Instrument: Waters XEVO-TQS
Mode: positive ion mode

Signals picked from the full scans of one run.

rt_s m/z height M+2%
35 610.201 1.2e8 -
35 684.963 1.2e8 -
35 685.027 1.1e8 -
35 684.899 1.1e8 -
35 609.561 1.1e8 -
35 610.265 1.1e8 -
35 685.347 1.1e8 -
35 684.835 1.1e8 -
35 684.706 1.0e8 -
35 685.283 1.0e8 -
35 685.411 9.8e7 -
35 610.329 9.7e7 -
35 684.643 9.7e7 -
35 685.475 9.2e7 -
35 609.497 9.0e7 -
35 610.521 8.8e7 -
35 611.033 8.6e7 -
35 611.097 8.6e7 -
35 685.603 8.6e7 -
35 610.457 8.5e7 -
35 685.667 8.4e7 -
35 610.905 8.4e7 -
35 685.923 8.3e7 -
35 685.859 8.2e7 -
35 686.051 8.2e7 -
35 610.841 8.2e7 -
35 610.777 8.1e7 -
35 685.539 8.1e7 -
35 686.115 8.1e7 -
35 685.987 8.0e7 -
35 610.649 7.8e7 -
35 685.795 7.5e7 -
35 611.161 7.5e7 -
35 686.243 7.4e7 -
35 610.713 7.3e7 -
35 611.225 7.1e7 -
35 610.585 7.1e7 -
35 609.433 7.0e7 -
35 611.737 6.7e7 -
35 611.289 6.4e7 -
35 611.929 6.4e7 -
35 536.077 6.4e7 -
35 611.417 6.2e7 -
35 611.353 6.2e7 -
35 686.371 6.2e7 -
35 612.057 6.1e7 -
35 611.993 6.1e7 -
36 685.219 1.1e8 -
36 685.155 1.0e8 -
36 684.771 1.0e8 -
36 610.393 8.9e7 -
36 685.731 8.1e7 -
36 610.969 7.6e7 -
36 686.179 7.1e7 -
36 831.986 6.5e7 -
36 831.922 6.2e7 -
38 415.158 8.4e7 -
38 415.030 8.3e7 -
38 415.094 7.6e7 -
38 415.286 7.6e7 -
38 414.902 7.4e7 -
38 415.350 7.0e7 -
38 387.760 2.9e7 -
40 536.141 1.8e7 -
44 460.608 1.7e7 -
44 402.163 1.6e7 -
45 535.757 1.8e7 -
45 612.313 1.7e7 -
46 535.949 1.9e7 -
49 535.885 2.0e7 -
49 239.754 1.7e7 -
50 611.609 1.7e7 -
50 542.606 1.6e7 -
52 542.030 1.8e7 -
53 611.673 1.9e7 -
53 612.249 1.7e7 -
56 535.693 1.9e7 -
56 402.483 1.7e7 -
56 535.629 1.7e7 -
57 485.700 1.8e7 -
57 536.205 1.7e7 -
59 348.839 1.9e7 -
59 348.903 1.8e7 -
59 348.967 1.8e7 -
59 349.159 1.7e7 -
60 349.095 2.1e7 -
60 460.480 2.0e7 -
60 536.013 1.9e7 -
60 349.223 1.8e7 -
61 612.121 2.1e7 -
63 760.491 1.6e7 -
67 833.202 1.7e7 -
69 349.031 1.7e7 -
75 833.394 1.7e7 -
79 457.663 1.7e7 -
82 460.223 2.1e7 -
82 833.650 1.8e7 -
83 402.227 1.9e7 -
83 686.435 1.8e7 -
83 402.099 1.7e7 -
84 331.555 2.4e7 -
84 402.291 1.9e7 -
86 402.355 1.9e7 -
86 535.565 1.6e7 -
97 541.966 1.9e7 -
98 536.333 1.7e7 -
110 457.663 2.0e7 -
227 139.497 2.4e7 -
227 144.811 1.8e7 -
228 140.201 5.4e7 -
228 140.329 3.0e7 -
228 262.992 2.1e7 -
228 144.939 2.0e7 -
229 262.928 2.0e7 -
229 263.056 1.8e7 -
230 262.800 1.8e7 -
234 180.599 2.6e7 -
237 140.265 4.8e7 -
237 262.864 1.9e7 -
238 140.137 6.0e7 -
238 139.945 5.9e7 -
238 139.817 5.8e7 -
238 139.625 4.4e7 -
238 139.561 4.0e7 -
238 145.131 1.7e7 -
239 140.073 6.0e7 -
239 139.881 5.8e7 -
239 139.753 5.7e7 -
239 139.689 5.5e7 -
240 140.009 6.0e7 -
240 144.875 1.9e7 -
240 262.736 1.8e7 -
240 144.683 1.8e7 -
242 262.672 1.8e7 -
249 145.003 1.8e7 -
250 145.195 1.7e7 -
251 181.047 3.6e7 -
252 180.791 3.4e7 -
258 129.061 1.9e7 -
258 144.747 1.8e7 -
259 263.120 1.7e7 -
260 128.805 1.8e7 -
262 129.125 1.8e7 -
268 181.239 3.1e7 -
270 128.933 1.7e7 -
272 181.111 3.9e7 -
275 356.841 2.2e7 -
276 128.869 1.7e7 -
277 145.067 1.8e7 -
278 180.663 2.9e7 -
281 180.855 3.5e7 -
281 180.535 2.0e7 -
282 180.727 3.1e7 -
282 356.649 2.0e7 -
284 128.997 1.7e7 -
288 357.097 1.8e7 -
292 180.919 4.0e7 -
293 181.175 3.7e7 -
293 181.303 2.4e7 -
296 358.633 2.6e7 -
297 358.890 2.5e7 -
301 357.033 2.1e7 -
303 180.983 3.7e7 -
305 356.585 2.0e7 -
305 798.639 1.8e7 -
308 358.697 2.7e7 -
312 358.825 2.8e7 -
315 798.831 1.9e7 -
315 798.895 1.8e7 -
319 359.082 2.1e7 -
324 798.575 1.8e7 -
328 358.313 1.8e7 -
334 356.969 2.1e7 -
335 799.023 1.9e7 -
337 358.761 2.8e7 -
339 356.777 2.5e7 -
339 799.279 1.7e7 -
340 798.511 1.7e7 -
342 359.146 1.8e7 -
343 359.018 2.5e7 -
343 356.713 2.1e7 -
344 358.441 2.4e7 -
345 798.959 1.8e7 -
351 356.457 1.9e7 -
352 270.162 4.0e7 -
355 267.794 5.5e7 -
355 268.306 3.0e7 -
355 269.394 2.2e7 -
356 269.906 4.6e7 -
356 798.767 1.8e7 -
357 358.569 2.5e7 -
357 798.447 1.7e7 -
358 799.087 1.9e7 -
358 356.521 1.8e7 -
359 269.970 4.5e7 -
359 356.905 2.2e7 -
360 267.602 4.2e7 -
360 358.505 2.5e7 -
360 267.410 2.5e7 -
365 799.151 1.7e7 -
